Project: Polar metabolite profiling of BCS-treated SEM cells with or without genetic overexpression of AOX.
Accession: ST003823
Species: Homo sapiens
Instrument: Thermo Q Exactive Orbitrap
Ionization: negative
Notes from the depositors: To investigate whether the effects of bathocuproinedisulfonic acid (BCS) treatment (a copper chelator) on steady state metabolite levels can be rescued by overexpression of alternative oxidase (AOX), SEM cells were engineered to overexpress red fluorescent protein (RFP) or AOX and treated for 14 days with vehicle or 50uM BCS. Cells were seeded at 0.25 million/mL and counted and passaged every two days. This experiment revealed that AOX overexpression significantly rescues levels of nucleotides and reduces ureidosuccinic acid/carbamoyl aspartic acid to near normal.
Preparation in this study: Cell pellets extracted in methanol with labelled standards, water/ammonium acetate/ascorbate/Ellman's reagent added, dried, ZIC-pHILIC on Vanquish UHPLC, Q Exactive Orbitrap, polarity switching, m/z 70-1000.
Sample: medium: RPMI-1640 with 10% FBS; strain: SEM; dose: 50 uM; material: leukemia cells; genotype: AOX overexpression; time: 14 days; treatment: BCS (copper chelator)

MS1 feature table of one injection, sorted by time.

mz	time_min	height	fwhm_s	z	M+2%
96.009	10.14	8.2e4	12	-	-
139.004	10.14	6.0e4	9	-	-
426.957	10.16	6.4e5	21	-	-
364.056	10.16	1.1e5	13	-	-
539.001	10.16	9.8e4	10	-	-
365.053	10.17	5.6e5	10	-	-
193.024	10.17	5.1e5	22	-	-
343.029	10.17	2.6e5	15	1	-
151.040	10.17	2.4e5	172	-	-
403.062	10.17	2.2e5	12	-	-
281.028	10.17	2.1e5	16	-	-
294.049	10.17	1.5e5	11	-	-
393.037	10.17	1.4e5	7	-	-
208.046	10.17	1.4e5	21	-	-
294.993	10.17	1.3e5	20	1	-
191.088	10.17	1.1e5	10	-	-
183.971	10.17	8.8e4	20	-	-
86.033	10.17	8.6e4	12	-	-
103.040	10.17	8.1e4	23	-	-
213.001	10.17	8.1e4	22	-	-
377.017	10.17	8.0e4	24	-	-
299.039	10.17	7.4e4	18	-	-
313.004	10.17	7.2e4	24	-	-
207.051	10.17	6.8e4	6	-	-
580.958	10.17	6.7e4	4	-	-
293.997	10.17	6.4e4	6	-	-
311.982	10.17	5.6e4	4	-	-
423.039	10.19	4.1e5	17	-	-
441.049	10.19	3.9e5	16	1	-
251.017	10.19	1.2e5	7	-	-
640.031	10.19	6.5e4	11	-	-
637.051	10.19	6.2e4	14	-	-
427.958	10.19	1.8e5	18	-	-
487.021	10.19	1.2e5	12	-	-
346.046	10.19	1.1e5	12	-	-
444.016	10.19	1.1e5	16	1	-
313.044	10.19	9.7e4	9	-	-
346.056	10.19	7.9e4	12	-	-
199.134	10.19	6.9e4	29	-	-
430.061	10.19	6.2e4	18	-	-
427.024	10.22	2.3e5	16	-	-
147.036	10.22	1.6e5	14	-	-
504.008	10.22	1.1e5	11	-	-
303.035	10.22	1.1e5	11	-	-
168.991	10.22	9.7e4	11	-	-
447.992	10.22	5.6e4	11	-	-
505.030	10.24	8.4e4	11	-	-
96.977	10.24	1.4e5	77	-	-
379.029	10.24	1.3e5	9	-	-
177.040	10.24	8.8e4	52	-	-
247.967	10.24	8.6e4	9	-	-
439.012	10.24	8.0e4	13	-	-
200.174	10.24	7.9e4	15	-	-
148.994	10.24	7.8e4	8	-	-
820.086	10.24	7.6e4	8	-	-
250.986	10.24	7.0e4	5	-	-
381.543	10.24	7.0e4	12	-	-
462.026	10.24	6.0e4	3	-	-
320.062	10.26	1.1e5	22	-	-
364.991	10.27	3.4e5	3	1	-
95.980	10.27	2.2e5	98	-	-
361.018	10.27	2.1e5	8	1	-
481.039	10.27	1.6e5	11	2	-
258.038	10.27	1.1e5	10	-	-
135.971	10.27	9.0e4	34	-	-
154.981	10.27	8.2e4	14	-	-
130.014	10.27	6.8e4	40	-	-
253.050	10.27	5.8e4	9	-	-
302.533	10.29	3.7e5	12	-	-
613.142	10.29	1.9e5	11	1	-
197.995	10.29	1.7e5	21	-	-
368.008	10.29	1.1e5	13	-	-
628.059	10.29	9.6e4	12	-	-
365.009	10.29	8.2e4	15	-	-
425.038	10.31	1.3e6	20	1	-
407.027	10.32	9.0e5	15	1	-
341.073	10.32	4.7e5	26	1	-
424.042	10.32	4.1e5	20	-	-
406.031	10.32	2.7e5	15	-	-
390.981	10.32	9.9e4	12	-	-
200.974	10.32	7.6e4	11	-	-
417.052	10.32	6.4e4	13	-	-
146.025	10.34	8.2e4	56	-	-
440.998	10.34	5.9e4	12	-	-
105.019	10.37	1.1e6	81	-	-
422.026	10.37	1.4e5	9	-	-
399.042	10.37	1.1e5	11	-	-
198.059	10.37	7.1e4	11	-	-
424.025	10.37	6.7e4	6	-	-
755.080	10.39	1.8e5	12	1	-
421.024	10.39	1.4e5	10	-	-
377.034	10.39	7.6e4	9	1	-
153.990	10.39	6.6e4	8	-	-
310.988	10.39	6.4e4	15	-	-
183.103	10.39	6.4e4	43	-	-
133.087	10.39	6.0e4	11	-	-
423.022	10.42	5.6e5	8	-	-
228.996	10.42	3.4e5	13	-	-
578.960	10.42	2.5e5	20	1	-
415.037	10.42	2.0e5	7	1	-
197.977	10.42	1.8e5	12	-	-
459.001	10.42	1.0e5	9	-	-
388.966	10.42	6.4e4	14	-	-
437.019	10.44	1.8e5	8	-	-
175.035	10.44	6.4e4	17	-	-
145.123	10.44	5.6e4	12	-	-
257.981	10.47	5.3e5	3	1	16
112.988	10.47	4.2e5	14	-	-
364.991	10.47	4.2e5	3	1	11
201.004	10.47	3.0e5	23	-	-
503.054	10.47	2.8e5	3	1	-
198.986	10.47	1.8e5	66	-	-
175.017	10.47	1.8e5	23	-	-
347.041	10.47	1.6e5	12	1	-
373.039	10.47	9.4e4	5	-	-
201.981	10.47	8.7e4	43	-	-
307.988	10.47	8.6e4	9	-	-
229.976	10.47	8.6e4	18	-	-
197.007	10.47	7.1e4	15	-	-
174.963	10.47	6.9e4	20	-	-
276.072	10.47	6.4e4	7	-	-
304.060	10.47	5.7e4	5	-	-
570.998	10.47	5.6e4	5	-	-
260.992	10.47	5.6e4	6	-	-
197.912	10.50	8.3e4	26	-	-
231.027	10.50	7.9e4	10	-	-
294.083	10.52	1.7e5	32	-	-
366.068	10.52	1.6e5	36	-	-
198.062	10.52	8.3e4	11	-	-
372.971	10.52	6.2e4	29	-	-
381.981	10.57	3.5e5	14	1	-
103.004	10.57	2.5e5	12	-	-
197.977	10.57	2.5e5	9	-	-
197.979	10.57	2.1e5	6	-	-
140.012	10.57	1.9e5	17	-	-
197.914	10.57	8.9e4	8	-	-
229.012	10.57	7.6e4	12	-	-
278.998	10.57	6.8e4	13	-	-
93.001	10.57	6.5e4	79	-	-
163.113	10.57	6.5e4	24	-	-
127.040	10.57	6.5e4	11	-	-
356.976	10.57	6.0e4	7	-	-
154.947	10.57	5.6e4	14	-	-
219.968	10.60	1.1e5	26	-	-
185.986	10.60	7.4e4	37	-	-
127.004	10.62	6.5e5	11	-	-
112.988	10.62	3.6e5	9	-	-
197.996	10.62	2.0e5	21	-	-
108.003	10.62	1.9e5	59	-	-
86.025	10.62	1.4e5	14	-	-
323.062	10.62	1.3e5	26	-	-
154.003	10.62	6.2e4	6	-	-
155.071	10.62	6.1e4	35	-	-
134.046	10.62	5.7e4	8	-	-
337.041	10.64	6.0e4	11	-	-
105.019	10.65	1.1e6	20	-	-
365.036	10.65	8.1e5	20	1	-
172.025	10.65	3.1e5	9	-	-
349.041	10.65	2.0e5	13	-	-
177.004	10.65	1.3e5	14	-	-
78.959	10.65	1.2e5	8	-	-
192.963	10.65	1.1e5	11	-	-
284.041	10.65	8.6e4	20	-	-
265.020	10.65	7.1e4	8	-	-
253.002	10.65	6.7e4	8	-	-
361.006	10.65	6.5e4	10	-	-
141.019	10.67	1.2e5	15	-	-
261.109	10.67	9.7e4	8	-	-
159.030	10.67	7.3e4	28	-	-
282.033	10.67	6.2e4	8	-	-
229.035	10.67	5.9e4	15	-	-
359.119	10.69	2.1e5	9	1	-
333.059	10.70	3.8e5	9	1	-
71.014	10.70	3.0e5	15	-	-
201.038	10.70	2.8e5	12	-	-
395.064	10.70	2.4e5	6	-	-
88.988	10.70	2.3e5	34	-	-
299.015	10.70	1.7e5	11	-	-
174.012	10.70	1.6e5	21	-	-
283.029	10.70	1.5e5	9	-	-
277.033	10.70	1.4e5	9	-	-
397.080	10.70	1.4e5	9	1	-
367.105	10.70	1.4e5	6	1	-
174.947	10.70	1.2e5	14	-	-
363.074	10.70	1.1e5	11	-	-
365.053	10.70	1.1e5	9	-	-
221.060	10.70	1.1e5	9	-	-
215.033	10.70	9.2e4	12	-	-
179.064	10.70	8.5e4	11	-	-
174.017	10.70	6.0e4	23	-	-
361.023	10.72	2.1e5	8	-	-
96.969	10.73	1.4e6	8	-	-
161.045	10.73	8.2e5	14	1	-
321.063	10.73	7.4e5	7	1	-
259.022	10.73	4.1e5	11	1	-
333.027	10.73	3.4e5	8	1	-
349.022	10.73	2.7e5	17	-	-
351.038	10.73	2.6e5	8	1	-
351.057	10.73	2.3e5	5	-	-
236.988	10.73	1.9e5	9	-	-
379.068	10.73	1.9e5	13	-	-
78.959	10.73	1.8e5	5	-	-
133.008	10.73	1.7e5	6	-	-
320.067	10.73	1.5e5	8	-	-
125.024	10.73	1.4e5	15	-	-
170.993	10.73	1.2e5	11	-	-
274.025	10.73	1.0e5	6	-	-
319.011	10.73	8.5e4	8	-	-
332.030	10.73	8.3e4	9	-	-
350.042	10.73	7.8e4	8	-	-
426.936	10.73	6.0e4	20	-	-
189.004	10.73	5.9e4	21	-	-
235.991	10.73	5.9e4	9	-	-
393.012	10.73	5.7e4	11	-	-
316.036	10.75	3.9e5	5	-	-
275.021	10.75	3.5e5	6	1	-
239.077	10.75	1.7e5	9	-	-
357.027	10.75	7.0e4	9	-	-
359.043	10.75	4.2e5	5	-	-
257.981	10.75	3.9e5	3	-	-
309.046	10.75	3.7e5	12	1	-
364.991	10.75	3.3e5	6	1	-
112.988	10.75	2.8e5	5	-	-
175.017	10.75	2.2e5	8	-	-
175.018	10.75	1.6e5	12	-	-
503.054	10.75	1.3e5	5	-	-
294.983	10.75	1.1e5	11	-	-
358.046	10.75	9.0e4	5	-	-
259.985	10.75	8.6e4	6	-	-
194.946	10.75	8.0e4	11	-	-
174.041	10.75	7.7e4	37	-	-
197.007	10.75	7.4e4	6	-	-
126.020	10.75	6.4e4	32	-	-
273.072	10.77	1.1e5	12	-	-
307.031	10.78	2.5e5	10	-	-
133.019	10.78	1.8e5	9	-	-
133.018	10.78	1.5e5	11	-	-
315.016	10.78	1.4e5	8	-	-
303.035	10.78	1.3e5	12	1	30
314.965	10.78	8.6e4	9	-	-
135.945	10.78	8.4e4	124	-	-
143.035	10.78	7.5e4	52	-	-
381.068	10.78	6.6e4	11	-	-
132.973	10.78	6.0e4	11	-	-
345.058	10.80	7.3e4	10	-	-
96.969	10.80	1.3e6	26	-	-
78.959	10.80	1.7e5	5	-	-
216.928	10.80	8.6e4	14	-	-
197.913	10.80	7.9e4	8	-	-
176.936	10.80	7.0e4	11	-	-
254.913	10.80	5.6e4	11	-	-
197.996	10.83	2.2e5	12	-	-
197.994	10.83	1.6e5	6	-	-
257.981	10.85	1.1e5	5	-	-
351.057	10.85	6.8e4	5	-	-
168.991	10.85	6.4e5	9	-	-
112.988	10.85	3.1e5	6	-	-
321.046	10.85	8.7e4	11	-	-
134.046	10.85	8.1e4	14	-	-
380.064	10.87	3.9e5	11	-	-
391.032	10.88	9.4e5	8	1	-
407.027	10.88	4.8e5	12	-	-
390.036	10.88	2.8e5	6	-	-
406.031	10.88	1.4e5	8	-	-
389.017	10.88	1.2e5	6	-	-
249.061	10.88	7.4e4	9	-	-
153.990	10.88	6.5e4	12	-	-
345.023	10.88	6.4e4	6	-	-
84.009	10.88	5.9e4	17	-	-
404.028	10.88	5.8e4	12	-	-
425.037	10.90	4.1e5	8	1	-
348.025	10.90	6.6e4	14	-	-
445.053	10.90	3.7e5	10	1	-
393.012	10.90	1.6e5	8	-	-
326.974	10.90	1.5e5	9	-	-
424.041	10.90	1.1e5	6	-	-
198.060	10.90	9.6e4	24	-	-
135.986	10.90	7.2e4	40	-	-
348.956	10.90	6.4e4	8	-	-
377.013	10.92	2.8e5	8	1	-
480.981	10.92	1.0e5	20	-	-
261.948	10.93	5.7e5	12	1	9
235.170	10.93	1.0e5	44	-	-
328.937	10.93	1.0e5	9	-	-
197.911	10.93	8.1e4	9	-	-
423.000	10.95	2.5e5	3	-	-
228.996	10.96	5.0e5	15	-	-
135.024	10.96	3.3e5	6	-	-
452.991	10.96	2.0e5	9	1	-
390.955	10.96	7.6e4	11	-	-
122.033	10.96	5.7e4	18	-	-
459.000	10.98	3.7e5	9	1	-
445.005	10.98	9.5e4	8	-	-
474.973	10.98	8.4e4	11	-	-
689.007	10.98	5.6e4	8	-	-
135.034	10.98	3.5e5	23	-	-
157.011	10.98	2.6e5	18	-	-
135.071	10.98	2.3e5	8	-	-
310.988	10.98	1.5e5	27	-	-
497.055	10.98	1.4e5	8	-	-
667.023	10.98	7.0e4	9	-	-
309.992	10.98	6.8e4	9	-	-
127.999	10.98	5.6e4	17	-	-
135.035	11.01	5.5e5	15	-	-
415.037	11.01	4.9e5	15	1	-
135.024	11.01	4.8e5	5	-	-
88.988	11.01	4.4e5	26	-	-
365.084	11.01	4.2e5	16	1	-
112.988	11.01	2.9e5	12	-	-
289.033	11.01	2.9e5	17	-	-
279.051	11.01	1.8e5	16	-	-
307.047	11.01	1.8e5	12	-	-
357.970	11.01	1.5e5	17	-	-
185.112	11.01	1.4e5	70	-	-
134.986	11.01	1.1e5	12	-	-
217.035	11.01	1.0e5	15	-	-
105.757	11.01	9.0e4	14	-	-
423.252	11.01	8.4e4	14	-	-
173.082	11.01	8.3e4	59	-	-
556.978	11.01	6.5e4	12	-	-
167.004	11.01	6.5e4	24	-	-
112.999	11.01	6.4e4	75	-	-
466.987	11.01	5.9e4	11	-	-
75.009	11.03	1.2e6	12	-	-
117.019	11.03	8.1e5	32	-	-
137.034	11.03	7.1e5	17	-	-
332.062	11.03	5.0e5	16	1	-
129.092	11.03	3.1e5	387	-	-
197.977	11.03	1.9e5	8	-	-
72.993	11.03	1.0e5	14	-	-
177.092	11.03	8.2e4	124	-	-
535.035	11.03	7.0e4	8	-	-
112.012	11.03	6.9e4	8	-	-
182.964	11.03	6.3e4	6	-	-
675.083	11.03	6.1e4	9	-	-
221.082	11.03	6.1e4	11	-	-
135.025	11.06	4.7e5	9	-	-
108.004	11.06	2.1e5	11	-	-
135.037	11.06	1.9e5	12	-	-
182.997	11.06	1.6e5	12	-	-
534.968	11.06	1.4e5	8	1	-
207.004	11.06	1.1e5	6	-	-
363.068	11.06	8.8e4	12	-	-
164.056	11.06	7.1e4	9	-	-
250.144	11.06	6.7e4	63	-	-
456.992	11.08	6.6e5	14	1	-
438.982	11.08	1.2e5	13	1	-
757.968	11.08	1.1e5	21	-	-
795.055	11.08	7.9e4	9	-	-
141.092	11.08	6.7e4	75	-	-
369.012	11.08	5.7e4	12	-	-
278.056	11.08	5.6e4	12	-	-
735.981	11.11	6.3e5	14	1	23
351.038	11.11	3.4e5	27	-	-
263.976	11.11	3.0e5	14	-	-
545.967	11.11	2.0e5	15	-	-
378.036	11.11	1.4e5	17	-	-
751.965	11.11	9.7e4	9	-	-
367.486	11.11	9.4e4	9	-	-
93.001	11.11	8.3e4	71	-	-
201.113	11.11	7.3e4	47	-	-
380.036	11.11	7.0e4	20	-	-
127.040	11.11	6.1e4	24	-	-
422.790	11.11	5.8e4	12	-	-
368.008	11.13	3.6e5	11	-	-
282.020	11.13	1.4e5	9	2	-
392.903	11.13	1.1e5	15	1	-
90.971	11.13	9.7e4	23	-	-
187.097	11.13	9.6e4	134	-	-
350.041	11.13	9.3e4	27	-	-
197.912	11.13	8.5e4	6	-	-
135.044	11.13	7.6e4	24	-	-
228.984	11.13	6.0e4	17	-	-
426.021	11.15	7.3e5	17	1	-
379.032	11.15	5.4e5	26	-	-
264.474	11.16	2.3e5	9	-	-
78.959	11.16	2.0e5	15	-	-
587.978	11.16	1.8e5	15	1	-
134.047	11.16	1.7e5	17	-	-
158.925	11.16	9.0e4	14	-	-
183.103	11.16	7.0e4	9	-	-
530.959	11.16	6.4e4	14	1	-
563.936	11.16	5.7e4	15	-	-
516.973	11.18	1.2e5	9	2	-
363.037	11.18	8.3e5	20	1	-
362.041	11.18	2.0e5	20	-	-
95.980	11.18	1.7e5	72	-	-
289.115	11.18	1.1e5	9	-	-
744.086	11.18	9.9e4	9	-	-
379.068	11.18	7.5e4	10	-	-
99.045	11.18	6.3e4	46	-	-
380.064	11.20	2.2e5	12	1	-
425.037	11.21	4.0e5	24	-	-
213.007	11.21	1.9e5	11	-	-
261.966	11.21	1.2e5	8	-	-
135.037	11.21	1.1e5	14	-	-
408.031	11.21	8.5e4	23	-	-
135.971	11.21	5.7e4	35	-	-
402.995	11.23	3.1e5	12	-	-
308.979	11.23	5.6e4	14	-	-
